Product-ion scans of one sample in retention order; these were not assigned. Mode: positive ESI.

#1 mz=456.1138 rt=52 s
88.107[74]
135.937[157]
152.966[198]
153.948[218]
168.936[96]
170.974[478]
171.957[115]
186.951[105]
188.984[443]
189.969[164]
204.960[146]
207.001[102]
250.928[122]
268.941[386]
269.940[66]
272.043[72]
278.030[72]
284.906[66]
290.058[72]
301.951[66]
351.023[325]
371.990[66]
415.082[65]
433.097[999]
434.095[216]
435.096[153]
451.064[61]
451.117[129]

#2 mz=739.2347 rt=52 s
83.086[66]
122.092[170]
163.087[26]
197.092[26]
202.050[881]
203.051[54]
204.044[48]
220.061[341]
221.059[30]
333.920[40]
350.037[27]
351.019[37]
351.930[26]
381.111[999]
382.115[161]
383.111[94]
387.106[99]
433.107[35]
468.141[106]
477.127[34]
477.144[40]
512.063[42]
514.067[30]
559.166[41]
560.173[144]
561.178[45]
580.176[36]
594.155[30]

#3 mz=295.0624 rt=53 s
83.047[59]
83.085[130]
135.942[120]
145.077[59]
152.035[54]
153.132[49]
161.092[52]
168.014[52]
170.025[59]
174.018[71]
190.077[81]
191.064[61]
207.983[71]
213.061[54]
217.153[54]
226.070[56]
228.984[71]
234.075[86]
236.083[71]
254.035[255]
256.037[59]
267.231[54]
272.047[999]
277.028[106]
290.000[106]
290.059[609]
291.062[98]
295.063[592]

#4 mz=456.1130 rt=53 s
135.937[280]
152.962[127]
153.950[595]
170.974[327]
171.957[160]
186.949[147]
188.984[844]
189.970[410]
204.957[177]
207.001[160]
210.950[119]
221.080[97]
250.931[133]
268.943[199]
270.937[108]
272.049[235]
284.912[136]
286.920[105]
290.059[105]
314.074[160]
351.019[479]
366.986[100]
369.026[119]
415.087[100]
433.096[999]
434.103[221]
435.088[133]
456.114[210]

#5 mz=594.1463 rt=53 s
84.092[102]
89.965[99]
100.114[135]
135.940[145]
152.967[158]
153.950[257]
170.972[125]
171.962[191]
188.987[511]
189.968[300]
268.940[646]
270.936[112]
286.148[119]
286.960[148]
351.019[471]
352.025[122]
388.964[119]
414.035[122]
418.137[89]
433.099[158]
447.944[105]
455.086[139]
499.073[102]
512.074[287]
514.190[188]
576.141[247]
578.149[115]
594.148[999]

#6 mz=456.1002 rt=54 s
83.076[82]
115.122[82]
135.919[80]
152.966[339]
153.951[136]
170.975[327]
171.959[195]
186.948[100]
188.985[203]
189.975[118]
204.955[136]
206.951[80]
208.992[150]
244.025[91]
268.941[212]
270.939[130]
274.088[85]
279.041[100]
286.950[174]
295.081[106]
307.024[100]
314.065[85]
351.020[404]
404.012[82]
433.097[999]
434.101[236]
435.094[124]
451.107[156]

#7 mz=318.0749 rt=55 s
149.060[165]
150.062[64]
152.017[122]
168.010[94]
171.957[225]
172.047[73]
189.969[84]
210.949[62]
211.030[124]
217.891[69]
218.016[126]
236.027[176]
254.037[277]
256.985[75]
257.041[94]
267.167[64]
272.048[772]
273.050[103]
274.049[94]
277.051[159]
290.057[999]
293.023[124]
295.064[856]
296.073[79]
297.076[64]
312.040[103]
313.037[79]
313.068[105]

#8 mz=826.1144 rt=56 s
102.886[22]
118.067[28]
144.079[23]
146.063[32]
188.071[138]
189.071[52]
205.095[337]
206.097[45]
246.979[22]
247.927[24]
269.939[22]
310.021[22]
329.959[32]
331.957[27]
351.965[24]
413.970[43]
464.206[31]
494.005[31]
524.140[22]
540.004[99]
557.051[24]
558.009[32]
621.821[27]
622.029[999]
623.029[81]
644.018[76]
645.022[24]
685.000[25]

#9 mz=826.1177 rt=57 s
146.060[48]
159.090[32]
188.072[180]
189.071[23]
205.063[21]
205.095[207]
206.095[48]
245.935[32]
247.928[18]
248.923[21]
287.952[29]
288.943[26]
289.944[22]
311.940[19]
312.941[19]
413.975[33]
415.975[27]
455.992[23]
477.984[20]
540.004[48]
541.020[30]
558.021[47]
622.029[999]
623.032[159]
623.965[20]
624.043[30]
644.023[32]
644.068[20]

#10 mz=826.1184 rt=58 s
170.069[29]
188.007[22]
188.072[201]
205.096[342]
206.098[46]
245.939[43]
246.938[23]
267.938[34]
373.948[26]
393.970[31]
415.979[37]
418.360[24]
425.074[26]
439.859[27]
475.988[43]
540.007[97]
558.049[22]
602.051[28]
618.110[29]
618.253[37]
622.029[999]
622.789[23]
623.032[161]
624.051[33]
644.005[53]
654.215[26]
684.988[27]
727.393[28]

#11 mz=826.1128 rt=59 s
146.034[33]
146.059[72]
188.072[280]
189.075[63]
203.055[39]
205.098[361]
206.102[72]
226.993[32]
243.948[37]
267.938[29]
332.013[29]
349.972[33]
393.971[75]
408.762[29]
438.992[29]
476.006[46]
477.990[30]
514.597[27]
520.264[31]
540.001[35]
559.036[24]
593.980[25]
619.823[31]
622.029[999]
623.034[210]
624.031[58]
643.993[37]
644.021[38]

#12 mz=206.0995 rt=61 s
115.054[14]
117.063[21]
118.065[113]
119.069[13]
130.064[37]
132.080[61]
133.085[13]
142.064[16]
143.073[70]
144.080[96]
146.061[397]
147.062[32]
159.092[101]
170.060[71]
171.064[13]
188.021[19]
188.071[999]
189.076[121]

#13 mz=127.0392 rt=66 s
84.960[318]
102.968[55]
121.002[66]
127.038[999]

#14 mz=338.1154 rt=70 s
102.089[126]
130.063[999]
143.877[207]
162.055[148]
183.204[118]
186.842[133]
205.073[148]
212.970[163]
237.036[118]
246.008[148]
249.116[126]
305.034[244]
307.119[170]
308.043[155]
313.025[303]
313.207[133]
319.158[141]
321.138[141]
327.982[200]
331.213[222]
332.226[170]
333.994[133]

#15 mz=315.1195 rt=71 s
102.091[93]
105.034[186]
119.051[67]
137.090[71]
149.060[999]
150.064[71]
162.057[64]
172.955[71]
184.109[55]
198.050[80]
212.983[71]
227.138[64]
230.202[64]
232.926[109]
245.937[64]
252.075[71]
253.137[51]
271.821[80]
273.935[55]
291.997[77]

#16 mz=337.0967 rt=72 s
82.066[381]
130.064[999]
164.867[321]
175.118[428]
184.954[238]
188.923[202]
188.996[262]
192.066[345]
201.079[250]
213.116[321]
238.131[214]
239.885[333]
242.921[309]
247.026[190]
249.105[250]
276.047[274]
282.930[297]
285.980[309]
295.069[226]
303.125[190]
311.964[345]
330.763[274]
331.221[250]
333.020[286]

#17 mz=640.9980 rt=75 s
202.064[231]
209.947[157]
215.055[204]
260.059[204]
267.944[194]
292.033[305]
292.934[342]
294.880[176]
306.383[278]
310.246[176]
319.076[213]
327.904[194]
329.047[231]
337.009[176]
354.857[305]
397.059[213]
435.991[204]
436.203[231]
449.028[185]
464.020[259]
471.881[268]
499.149[204]
513.168[185]
521.990[166]
561.974[231]
602.031[453]
637.974[416]
641.002[999]

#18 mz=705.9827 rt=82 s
209.032[69]
263.938[62]
270.914[94]
283.141[75]
296.012[62]
308.883[75]
336.872[81]
353.965[94]
364.076[87]
375.961[75]
438.942[66]
464.547[62]
504.787[81]
542.949[109]
558.532[87]
561.801[91]
589.875[69]
591.138[69]
602.019[122]
609.749[62]
612.003[84]
615.429[81]
618.168[97]
622.024[75]
644.017[999]
645.027[184]
662.012[91]
705.983[250]

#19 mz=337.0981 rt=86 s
81.072[262]
112.972[272]
114.077[252]
163.037[202]
185.070[252]
188.177[202]
192.071[303]
198.976[292]
206.118[999]
237.159[242]
268.168[272]
277.191[242]
290.902[161]
292.127[313]
292.153[292]
294.901[242]
296.082[232]
303.039[171]
317.041[232]
331.216[383]
332.221[242]
335.134[262]
335.174[242]

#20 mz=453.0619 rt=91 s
140.068[121]
162.055[182]
192.035[91]
202.021[164]
206.022[109]
208.014[88]
208.060[151]
212.152[82]
218.012[148]
219.051[91]
219.986[73]
228.052[82]
236.023[142]
238.022[70]
240.068[82]
243.946[73]
256.050[212]
264.020[136]
273.033[157]
282.030[999]
283.026[112]
297.224[142]
300.044[130]
312.931[73]
336.920[79]
385.239[94]
388.072[100]
453.062[844]

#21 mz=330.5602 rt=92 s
149.063[89]
149.096[70]
162.055[999]
163.058[173]
164.056[62]
187.108[105]
190.052[459]
192.031[151]
202.057[65]
208.058[300]
210.045[73]
211.045[81]
220.024[200]
221.032[86]
236.019[111]
236.047[124]
238.037[375]
256.053[95]
260.003[70]
264.020[416]
282.024[654]
300.046[294]
301.035[81]
302.009[89]
305.045[97]
308.872[67]
313.216[95]
321.010[103]

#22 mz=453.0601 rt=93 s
140.068[266]
162.054[201]
174.027[109]
184.010[99]
190.048[123]
197.134[112]
199.999[102]
202.013[143]
208.030[116]
209.984[95]
213.122[85]
218.026[99]
220.028[389]
228.050[126]
236.026[290]
238.031[164]
246.011[147]
254.032[170]
256.041[89]
264.013[266]
268.004[92]
281.976[140]
282.027[999]
283.027[119]
300.043[303]
393.200[130]
413.489[102]
453.059[488]

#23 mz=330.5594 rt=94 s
149.058[254]
161.040[56]
162.054[999]
183.061[50]
190.021[52]
190.050[60]
191.035[72]
202.022[70]
205.996[54]
208.060[341]
210.043[203]
227.193[56]
228.056[124]
234.037[87]
236.020[81]
238.031[114]
246.010[81]
247.012[56]
254.032[184]
256.027[58]
256.052[68]
264.018[116]
265.025[77]
266.245[52]
282.026[668]
283.030[205]
300.040[168]
329.002[52]

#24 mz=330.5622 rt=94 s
118.064[82]
144.043[55]
149.061[302]
162.054[999]
163.068[76]
164.060[57]
190.050[96]
191.024[63]
192.041[51]
202.020[49]
206.014[80]
208.029[65]
208.060[217]
218.014[61]
220.032[65]
236.019[108]
237.029[45]
238.038[188]
239.185[74]
246.006[76]
254.035[133]
256.046[151]
257.053[49]
264.018[212]
266.071[51]
282.028[817]
283.038[106]
300.036[166]

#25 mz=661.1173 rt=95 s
162.054[92]
192.030[65]
202.020[76]
208.061[192]
220.027[106]
246.005[52]
252.022[63]
256.044[69]
264.016[329]
273.019[98]
281.973[47]
282.027[726]
283.030[144]
300.033[138]
301.042[47]
304.029[46]
359.033[55]
406.000[47]
453.004[52]
453.061[999]
454.068[300]
455.057[82]
465.042[56]
471.068[490]
472.063[62]
526.607[49]
527.025[60]
622.031[52]

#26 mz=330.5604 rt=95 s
116.047[115]
123.062[85]
149.059[181]
162.054[997]
163.055[178]
174.021[141]
190.015[108]
190.046[241]
192.030[115]
199.248[103]
202.019[123]
208.028[123]
208.057[266]
210.046[68]
212.059[105]
220.031[95]
228.054[188]
238.038[88]
254.034[281]
256.044[123]
264.016[156]
272.961[88]
277.022[83]
281.990[93]
282.030[999]
283.030[203]
286.019[156]
300.041[244]

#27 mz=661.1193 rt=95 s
101.874[44]
162.058[109]
178.054[38]
190.056[51]
208.062[129]
220.028[97]
238.039[87]
247.005[39]
252.022[52]
254.027[45]
256.051[75]
264.017[169]
273.028[59]
282.031[569]
283.037[52]
300.040[89]
358.975[38]
360.038[37]
403.052[39]
409.022[41]
453.061[999]
454.061[278]
460.339[54]
471.072[431]
472.064[72]
509.027[73]
527.035[54]
622.031[39]

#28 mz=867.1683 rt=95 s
109.097[54]
192.031[46]
202.015[44]
220.036[63]
246.010[93]
263.928[44]
264.018[46]
265.020[46]
282.026[308]
304.032[54]
337.219[47]
393.082[43]
452.998[46]
453.059[999]
454.002[66]
454.064[89]
471.073[401]
472.076[109]
473.081[85]
556.521[57]
558.498[46]
574.994[43]
618.382[47]
660.114[238]
661.116[225]
662.948[42]
663.119[44]
727.951[42]

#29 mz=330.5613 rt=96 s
144.048[150]
146.058[47]
148.040[46]
149.060[130]
152.146[47]
162.055[999]
163.061[124]
165.057[51]
175.010[69]
190.048[446]
202.017[42]
208.036[91]
208.059[424]
209.010[53]
210.042[197]
227.041[53]
227.070[57]
246.000[57]
254.030[133]
256.049[88]
264.019[197]
282.031[950]
283.033[131]
284.026[47]
300.041[194]
306.003[91]
310.013[58]
312.016[51]

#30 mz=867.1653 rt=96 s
230.049[92]
246.008[86]
264.018[397]
264.294[92]
282.029[744]
283.029[255]
299.989[83]
300.037[205]
349.374[78]
435.049[78]
453.056[999]
454.068[472]
465.972[105]
471.070[555]
472.070[100]
475.070[72]
517.953[72]
523.500[78]
533.070[78]
591.417[78]
659.174[78]
660.045[86]
660.107[519]
661.111[261]
676.048[72]
697.919[97]
725.924[80]
862.835[75]

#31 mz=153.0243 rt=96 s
84.052[606]
105.019[818]
107.094[606]
118.059[999]
142.017[666]
146.060[636]

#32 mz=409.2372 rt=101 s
86.100[105]
126.051[124]
140.073[124]
157.972[122]
167.121[100]
168.122[76]
195.114[100]
215.144[386]
216.144[103]
246.893[81]
250.009[68]
258.040[54]
268.995[86]
269.951[86]
292.917[54]
299.110[57]
312.192[999]
313.192[308]
318.906[59]
322.214[54]
323.246[51]
340.228[62]
348.024[70]
357.230[59]
391.230[57]
392.170[57]
393.971[57]
407.151[132]

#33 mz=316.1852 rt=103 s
116.069[54]
117.973[78]
137.093[78]
149.058[999]
150.057[60]
172.948[69]
177.058[85]
181.043[124]
220.966[97]
222.877[127]
234.947[57]
249.936[145]
256.239[54]
262.019[139]
264.086[85]
265.039[54]
280.937[91]
285.996[85]
296.886[81]
306.912[72]

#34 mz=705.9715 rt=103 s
105.036[62]
217.809[52]
243.935[52]
321.225[72]
323.998[80]
333.987[62]
345.055[62]
377.035[95]
387.375[52]
404.909[52]
435.201[77]
463.934[65]
497.754[52]
514.036[52]
519.984[75]
526.864[85]
537.434[72]
538.062[70]
582.028[93]
602.018[83]
602.058[83]
605.032[59]
643.945[57]
644.004[999]
645.010[103]
645.508[57]
675.153[65]
705.977[157]

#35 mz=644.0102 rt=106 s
247.936[35]
263.045[49]
339.228[51]
343.028[42]
386.827[33]
444.964[46]
453.845[33]
459.414[46]
463.419[35]
471.525[40]
478.031[35]
481.252[48]
482.966[35]
501.144[51]
506.922[38]
520.123[35]
521.796[35]
534.999[35]
544.745[42]
552.385[46]
574.084[57]
595.685[42]
602.021[124]
602.964[35]
622.050[53]
640.998[143]
641.993[35]
644.011[999]

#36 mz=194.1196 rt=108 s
105.020[69]
107.051[82]
122.042[147]
135.042[290]
137.038[124]
144.026[108]
151.095[69]
155.068[85]
168.931[75]
170.051[91]
178.083[78]
188.970[75]
194.119[999]

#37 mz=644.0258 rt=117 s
172.058[490]
193.040[587]
226.110[450]
247.928[509]
283.035[764]
297.037[411]
308.983[568]
310.356[784]
322.048[842]
326.102[529]
337.235[666]
344.154[568]
369.040[764]
370.909[411]
403.997[627]
426.137[666]
437.181[666]
468.158[431]
477.583[607]
480.019[587]
509.280[509]
513.052[450]
521.050[431]
540.973[411]
573.121[509]
600.124[509]
641.009[999]
642.006[548]

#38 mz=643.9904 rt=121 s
160.988[235]
274.922[323]
274.987[245]
306.085[264]
324.956[225]
328.989[206]
329.980[225]
345.235[206]
349.954[274]
359.953[343]
464.450[235]
467.844[206]
469.123[284]
485.520[323]
557.107[206]
559.060[215]
598.820[225]
602.021[852]
602.468[235]
603.014[225]
605.879[255]
619.106[215]
621.974[313]
622.021[509]
637.984[294]
638.921[225]
640.992[999]
641.503[617]

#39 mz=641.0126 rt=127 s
153.140[190]
172.110[190]
236.032[215]
247.099[215]
293.030[322]
313.041[223]
335.250[190]
337.110[231]
339.092[215]
385.180[198]
392.835[231]
403.081[264]
411.473[231]
434.375[215]
475.986[190]
523.642[198]
523.946[239]
525.542[256]
542.635[239]
544.114[198]
545.336[223]
558.091[223]
574.045[190]
602.024[710]
602.171[198]
607.656[248]
621.098[215]
641.013[999]

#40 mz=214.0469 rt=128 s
84.963[130]
118.065[44]
143.995[46]
147.032[83]
149.935[46]
162.009[100]
191.972[51]
196.124[83]
204.992[42]
214.045[999]

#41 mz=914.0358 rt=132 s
155.997[73]
270.909[70]
271.033[100]
293.016[999]
294.009[94]
295.100[70]
342.379[102]
387.015[73]
389.013[83]
395.176[73]
400.131[75]
453.955[89]
468.473[92]
472.153[70]
479.472[89]
507.414[105]
522.816[89]
545.521[83]
556.450[102]
565.481[73]
611.615[86]
622.029[127]
630.334[73]
644.012[135]
647.102[75]
668.972[73]
743.452[73]
793.971[83]

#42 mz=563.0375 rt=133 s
86.094[40]
144.028[52]
156.013[47]
163.071[44]
173.095[44]
187.107[42]
231.080[58]
236.031[52]
241.086[40]
248.926[48]
271.012[58]
271.975[53]
293.013[999]
294.014[236]
295.020[121]
295.155[45]
311.026[213]
336.402[48]
356.680[48]
362.998[48]
378.443[65]
440.153[45]
445.228[44]
453.120[44]
477.505[48]
489.941[47]
492.228[40]
542.527[42]

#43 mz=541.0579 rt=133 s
110.070[64]
116.026[82]
137.057[69]
156.011[571]
179.964[59]
248.912[62]
269.134[114]
271.032[999]
271.112[67]
272.032[228]
273.029[109]
273.059[87]
273.119[74]
274.097[62]
285.015[67]
341.252[69]
347.176[64]
363.010[62]
365.984[84]
399.932[79]
401.010[62]
404.465[104]
418.948[79]
443.453[89]
477.921[111]
507.141[82]
516.732[69]
525.287[79]

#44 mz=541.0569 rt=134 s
86.060[53]
108.049[60]
121.027[36]
146.045[38]
156.011[422]
157.010[86]
157.963[39]
241.031[39]
265.058[51]
271.031[999]
271.115[60]
272.034[169]
273.001[42]
284.904[57]
285.933[41]
328.979[39]
350.884[42]
411.023[38]
412.181[45]
417.492[41]
453.090[53]
459.438[72]
466.946[59]
475.016[50]
484.975[45]
519.027[41]
522.210[41]
538.188[38]

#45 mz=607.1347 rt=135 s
123.087[60]
156.013[54]
157.014[112]
169.014[62]
171.110[71]
202.019[67]
214.131[58]
297.061[60]
319.026[67]
321.816[58]
337.104[999]
338.106[217]
352.112[60]
365.992[71]
370.662[60]
429.967[52]
432.206[60]
435.084[56]
451.025[56]
469.096[65]
470.081[82]
480.985[52]
484.985[52]
501.069[71]
518.602[75]
593.182[65]
601.149[56]
604.351[60]

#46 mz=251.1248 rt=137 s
86.098[64]
121.013[42]
133.972[71]
147.042[54]
162.973[71]
173.195[76]
177.020[217]
177.043[46]
181.029[76]
187.149[49]
194.077[39]
195.037[366]
196.021[44]
206.022[54]
207.011[49]
207.059[51]
217.933[73]
223.033[100]
233.116[110]
234.079[61]
239.048[56]
241.010[59]
241.037[383]
247.022[64]
251.123[999]

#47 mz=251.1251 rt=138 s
86.097[50]
100.075[91]
130.071[58]
133.015[69]
153.128[52]
160.999[75]
177.022[124]
178.973[75]
193.122[61]
194.950[63]
195.028[177]
219.007[58]
225.864[47]
233.117[155]
234.949[47]
241.041[270]
242.007[50]
247.080[80]
251.127[999]

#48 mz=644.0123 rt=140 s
120.979[76]
215.127[64]
247.926[62]
247.972[74]
272.913[59]
288.088[76]
328.960[57]
331.159[107]
343.022[62]
380.046[67]
391.121[62]
394.031[121]
445.535[64]
457.044[69]
459.077[69]
494.048[81]
499.541[69]
515.241[64]
518.003[83]
523.001[95]
537.557[67]
553.866[62]
565.090[69]
602.006[95]
623.029[59]
641.000[235]
641.201[128]
644.009[999]

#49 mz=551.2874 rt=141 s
99.091[79]
129.145[96]
170.995[96]
177.058[103]
190.968[113]
198.936[82]
205.970[127]
233.026[127]
236.038[82]
265.040[93]
268.140[110]
285.019[100]
287.100[103]
306.995[144]
317.003[93]
343.099[103]
344.961[103]
364.112[86]
398.098[89]
399.072[103]
413.197[96]
414.985[82]
466.864[89]
475.015[100]
476.034[120]
482.271[137]
531.296[82]
551.281[999]

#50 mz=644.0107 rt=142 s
190.012[48]
227.916[56]
259.099[52]
273.115[44]
278.072[44]
282.009[66]
290.919[46]
290.954[58]
310.882[50]
329.837[56]
355.217[44]
407.173[76]
441.966[44]
446.021[58]
469.040[64]
481.585[50]
488.451[48]
495.582[90]
516.814[68]
520.271[44]
532.481[72]
548.983[44]
549.931[56]
562.535[52]
584.560[64]
602.023[100]
641.006[110]
644.011[999]

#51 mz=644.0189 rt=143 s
149.059[226]
186.076[235]
197.083[217]
204.000[200]
257.081[226]
273.070[217]
349.891[304]
357.967[348]
370.989[243]
407.052[313]
410.112[217]
429.156[209]
435.169[243]
435.980[226]
448.785[235]
450.274[209]
455.187[243]
468.236[209]
506.067[243]
517.295[304]
523.896[217]
528.774[235]
549.886[243]
597.979[278]
602.031[365]
640.952[495]
641.013[999]
641.501[252]

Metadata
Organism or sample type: Homo sapiens
Mass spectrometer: impact
Preparation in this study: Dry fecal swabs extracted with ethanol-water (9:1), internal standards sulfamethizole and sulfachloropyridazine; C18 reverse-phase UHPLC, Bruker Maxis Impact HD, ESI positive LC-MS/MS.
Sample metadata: material: feces; method: C18 reverse phase, ESI positive, Maxis Impact HD; extract: ethanol-water (9:1); clinical group: healthy; time: day 18
Title: Malawi Legume Study
Tags: Stool, metabolomics
Accession: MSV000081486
